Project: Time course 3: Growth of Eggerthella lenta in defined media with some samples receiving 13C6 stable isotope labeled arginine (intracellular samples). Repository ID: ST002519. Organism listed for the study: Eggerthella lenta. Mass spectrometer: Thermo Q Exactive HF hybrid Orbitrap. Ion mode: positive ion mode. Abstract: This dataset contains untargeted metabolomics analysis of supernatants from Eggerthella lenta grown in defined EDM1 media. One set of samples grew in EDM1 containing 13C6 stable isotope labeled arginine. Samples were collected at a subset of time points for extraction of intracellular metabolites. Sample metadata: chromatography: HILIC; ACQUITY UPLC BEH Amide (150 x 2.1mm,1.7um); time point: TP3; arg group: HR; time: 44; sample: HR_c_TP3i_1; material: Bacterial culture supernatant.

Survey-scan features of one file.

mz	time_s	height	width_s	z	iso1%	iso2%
584.3575	526	7.8e4	5	-	-	-
114.0744	526	6.8e4	4	-	-	-
90.8083	526	6.6e4	4	-	-	-
238.1601	526	6.2e4	3	-	-	-
185.1145	526	5.7e4	4	-	-	-
90.8100	526	5.6e4	3	-	-	-
371.3164	526	4.6e4	47	-	-	-
119.1002	526	4.5e4	11	-	-	-
452.3502	526	4.1e4	3	-	-	-
606.3708	526	4.0e4	4	-	-	-
271.2340	527	4.6e5	3	-	-	-
384.2178	527	4.0e5	5	-	-	-
453.3534	527	2.4e5	3	-	-	-
379.2012	527	2.4e5	5	-	-	-
205.1019	527	1.2e5	6	-	-	-
219.0761	527	9.4e4	5	-	-	-
361.2324	527	9.2e4	4	-	-	-
597.2693	527	7.4e4	3	-	-	-
192.1020	527	6.1e4	40	-	-	-
386.2184	527	5.9e4	3	-	-	-
343.2123	527	4.7e4	21	-	-	-
68.0582	527	4.5e4	3	-	-	-
89.0976	527	4.0e4	2	-	-	-
198.0851	527	4.6e5	7	-	-	-
199.0885	527	2.2e5	6	-	-	-
214.0568	527	9.7e4	5	-	-	-
281.0407	527	5.3e4	8	-	-	-
175.1192	528	2.1e5	7	-	-	-
407.2035	528	9.9e4	6	-	-	-
182.0803	528	7.6e4	6	-	-	-
546.2221	529	2.8e5	3	-	-	-
95.0492	529	2.8e5	19	-	-	-
196.1806	529	2.0e5	17	-	-	-
277.0694	529	1.4e5	8	-	-	-
381.0797	529	9.8e4	3	-	-	-
198.1956	529	8.2e4	9	-	-	-
196.1836	529	7.1e4	13	-	-	-
158.0345	529	6.2e4	7	-	-	-
239.1260	529	6.0e4	3	-	-	-
118.0689	529	5.5e4	20	-	-	-
236.0427	529	5.2e4	8	-	-	-
139.0503	529	4.6e4	8	-	-	-
226.0871	530	2.2e5	6	-	-	-
136.1460	530	1.0e5	3	-	-	-
131.1293	530	9.2e4	3	-	-	-
98.0714	530	9.0e4	90	-	-	-
304.0301	530	6.8e4	5	-	-	-
158.0193	531	4.6e4	19	-	-	-
195.1231	531	4.1e4	30	-	-	-
378.1902	531	7.2e4	4	-	-	-
214.1295	531	5.9e4	4	-	-	-
140.9618	531	4.2e4	30	-	-	-
215.0358	531	3.9e4	32	-	-	-
60.0446	531	3.4e5	3	-	-	-
87.0918	531	3.2e5	2	-	-	-
213.2124	531	1.8e5	19	-	-	-
214.0448	531	7.4e4	9	-	-	-
233.1221	531	7.1e4	55	-	-	-
159.0268	531	4.0e4	7	-	-	-
90.0551	532	4.8e5	4	-	-	-
95.0492	532	2.7e5	3	-	-	-
214.0670	532	2.5e5	6	-	-	-
88.0758	532	2.1e5	8	-	-	-
105.0449	532	1.9e5	71	-	-	-
214.1157	532	1.6e5	27	-	-	-
106.0500	532	1.4e5	7	-	-	-
117.1023	532	8.6e4	35	-	-	-
78.0422	532	5.5e4	3	-	-	-
343.1240	533	2.1e5	6	-	-	-
360.1504	533	2.0e5	4	-	-	-
214.1226	533	1.0e5	17	-	-	-
325.1136	533	9.8e4	4	-	-	-
214.9780	533	9.2e4	7	-	-	-
213.2071	533	9.1e4	14	-	-	-
163.0602	533	6.3e4	4	-	-	-
388.1822	533	5.8e4	3	-	-	-
85.0285	533	4.2e4	3	-	-	-
183.9890	533	3.9e4	25	-	-	-
227.1796	533	6.0e4	5	-	-	-
135.1018	533	4.5e4	5	-	-	-
195.3995	533	4.1e4	5	-	-	-
214.1090	534	3.8e5	12	-	-	-
214.0332	534	3.5e5	25	-	-	-
210.1744	534	9.3e4	5	-	-	-
196.1498	534	4.6e4	9	-	-	-
214.0298	535	2.6e5	7	-	-	-
203.1501	535	9.7e4	4	-	-	-
197.1659	535	5.4e4	23	-	-	-
119.0856	535	5.3e4	6	-	-	-
196.2182	535	4.7e4	7	-	-	-
196.1870	535	6.4e4	12	-	-	-
214.1260	535	5.1e4	4	-	-	-
186.9566	535	4.2e4	8	-	-	-
87.0918	536	3.0e5	14	-	-	-
158.0237	536	1.3e5	12	-	-	-
139.9634	536	4.6e4	26	-	-	-
196.1615	536	1.8e5	3	-	-	-
92.0370	537	1.8e5	9	-	-	-
197.1680	538	1.1e5	15	-	-	-
91.1133	538	4.3e5	3	-	-	-
108.1399	538	2.1e5	4	-	-	-
214.1191	538	8.0e4	5	-	-	-
196.2210	538	6.9e4	24	-	-	-
91.0543	538	5.8e4	23	-	-	-
150.6102	538	4.1e4	3	-	-	-
214.1570	538	4.1e4	6	-	-	-
97.9689	539	1.4e5	31	-	-	-
60.0446	540	3.6e5	4	-	-	-
198.1770	540	2.7e5	28	-	-	-
88.0758	540	1.8e5	3	-	-	-
114.0664	540	1.6e5	90	-	-	-
107.9669	540	6.7e4	18	-	-	-
157.0838	540	6.5e4	23	-	-	-
304.8941	540	5.0e4	19	-	-	-
214.0705	540	3.4e5	8	-	-	-
148.1122	540	4.8e4	24	-	-	-
209.9460	540	4.3e4	14	-	-	-
248.1797	541	4.6e4	6	-	-	-
70.0653	541	2.2e5	6	-	-	-
93.0739	541	8.7e4	47	-	-	-
214.1455	542	3.2e5	10	-	-	-
90.9767	542	6.3e4	16	-	-	-
159.0265	542	6.1e4	3	-	-	-
95.0492	543	2.8e5	11	-	-	-
214.0671	543	2.2e5	11	-	-	-
60.0446	543	3.5e5	6	-	-	-
214.1091	543	3.1e5	7	-	-	-
222.1663	543	2.5e5	3	-	-	-
88.0758	543	1.8e5	5	-	-	-
119.0856	543	6.3e4	7	-	-	-
196.2189	543	5.7e4	10	-	-	-
138.9955	543	5.5e4	12	-	-	-
111.5865	543	4.4e4	3	-	-	-
90.0551	544	4.7e5	11	-	-	-
143.9592	544	7.1e4	26	-	-	-
199.9755	544	5.5e4	21	-	-	-
207.1543	545	1.5e5	5	-	-	-
219.0482	545	6.2e4	78	-	-	-
285.2249	545	1.4e5	4	-	-	-
200.0746	545	5.7e4	15	-	-	-
125.9864	545	4.7e4	11	-	-	-
214.0434	546	4.9e4	5	-	-	-
214.1327	546	4.4e4	7	-	-	-
70.0653	547	2.1e5	4	-	-	-
64.0159	547	8.4e4	20	-	-	-
78.0423	547	6.4e4	10	-	-	-
141.1026	547	4.8e4	4	-	-	-
214.0213	547	4.1e4	6	-	-	-
90.0551	547	5.3e5	3	-	-	-
352.0638	547	3.1e5	3	1	25	-
196.1782	547	1.6e5	5	-	-	-
106.0500	547	8.4e4	8	-	-	-
118.0697	547	4.9e4	17	-	-	-
195.1225	547	4.1e4	14	-	-	-
88.0758	548	1.9e5	4	-	-	-
374.0457	548	1.0e5	3	-	-	-
214.1295	548	7.9e4	11	-	-	-
214.2045	548	6.2e4	32	-	-	-
214.0351	549	2.5e5	16	-	-	-
189.1352	549	1.2e5	4	-	-	-
213.9720	549	4.4e4	10	-	-	-
180.1598	549	1.0e5	102	-	-	-
188.1398	549	6.0e4	4	-	-	-
142.0040	550	2.0e5	61	-	-	-
216.0808	550	1.1e5	25	-	-	-
113.9638	550	1.1e5	25	-	-	-
180.9897	550	4.5e4	36	-	-	-
90.0551	551	4.9e5	11	-	-	-
196.1596	551	2.3e5	59	-	-	-
236.0726	551	2.0e5	23	-	-	-
150.0585	551	1.9e5	24	-	-	-
105.0449	551	1.8e5	24	-	-	-
192.1386	551	1.5e5	13	-	-	-
97.9689	551	1.2e5	6	-	-	-
139.9881	551	6.9e4	12	-	-	-
164.9302	551	6.5e4	13	-	-	-
220.8915	551	6.0e4	15	-	-	-
213.9765	551	5.1e4	16	-	-	-
216.0735	551	4.9e4	4	-	-	-
215.0774	551	4.7e4	13	-	-	-
126.0551	551	4.5e4	37	-	-	-
220.1653	551	1.7e5	4	-	-	-
193.9299	551	1.2e5	8	-	-	-
196.1197	551	6.8e4	15	-	-	-
182.1905	551	4.6e4	48	-	-	-
158.9618	551	4.0e4	13	-	-	-
60.0446	552	3.8e5	4	-	-	-
114.0915	552	3.6e5	28	1	8	-
214.1092	552	3.3e5	5	1	13	-
95.0492	552	3.2e5	3	-	-	-
142.9482	552	2.7e5	4	-	-	-
291.9069	552	2.4e5	4	-	-	-
70.0653	552	2.1e5	13	-	-	-
228.1967	552	1.7e5	27	-	-	-
370.8396	552	1.5e5	2	-	-	-
102.1279	552	1.4e5	59	-	-	-
164.1365	552	9.8e4	30	-	-	-
234.9562	552	9.4e4	4	-	-	-
234.1154	552	6.4e4	100	-	-	-
196.1874	552	5.8e4	17	-	-	-
